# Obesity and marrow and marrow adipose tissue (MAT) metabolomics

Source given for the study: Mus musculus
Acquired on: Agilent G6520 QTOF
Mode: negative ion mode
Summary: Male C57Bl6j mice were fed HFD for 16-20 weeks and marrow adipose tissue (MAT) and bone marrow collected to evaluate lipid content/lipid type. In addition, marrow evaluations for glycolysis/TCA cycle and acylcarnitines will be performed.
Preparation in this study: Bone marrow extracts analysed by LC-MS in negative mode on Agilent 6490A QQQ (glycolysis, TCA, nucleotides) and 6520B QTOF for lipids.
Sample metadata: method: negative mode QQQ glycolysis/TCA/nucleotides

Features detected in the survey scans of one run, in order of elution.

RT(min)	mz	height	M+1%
29.31	474.247	8.4e2	-
29.31	272.888	8.0e2	-
29.31	294.894	7.9e2	-
29.31	328.963	7.0e2	-
29.32	622.326	8.4e2	-
29.34	356.999	1.1e3	-
29.34	440.876	8.3e2	-
29.34	285.099	7.9e2	-
29.34	586.341	7.4e2	-
29.36	343.111	7.9e2	-
29.36	422.233	7.8e2	-
29.36	344.986	7.1e2	-
29.37	276.934	1.2e3	-
29.39	297.031	9.9e2	-
29.39	485.274	8.7e2	-
29.39	494.978	7.9e2	-
29.39	464.270	7.0e2	-
29.41	416.273	8.5e2	-
29.42	309.105	9.2e2	-
29.42	499.275	8.0e2	-
29.44	673.346	8.5e2	-
29.46	294.892	1.1e3	-
29.46	297.156	9.6e2	-
29.46	164.837	7.3e2	-
29.46	389.020	7.1e2	-
29.47	491.269	6.9e2	-
29.49	544.303	1.0e3	-
29.49	460.236	7.9e2	-
29.49	664.340	7.5e2	-
29.51	291.101	1.0e3	-
29.51	318.066	8.2e2	-
29.52	623.322	9.0e2	-
29.52	673.359	7.7e2	-
29.52	500.268	7.4e2	-
29.52	330.088	7.1e2	-
29.54	505.280	1.2e3	-
29.56	276.937	1.2e3	-
29.56	458.230	8.5e2	-
29.56	532.309	7.7e2	-
29.57	390.130	1.1e3	-
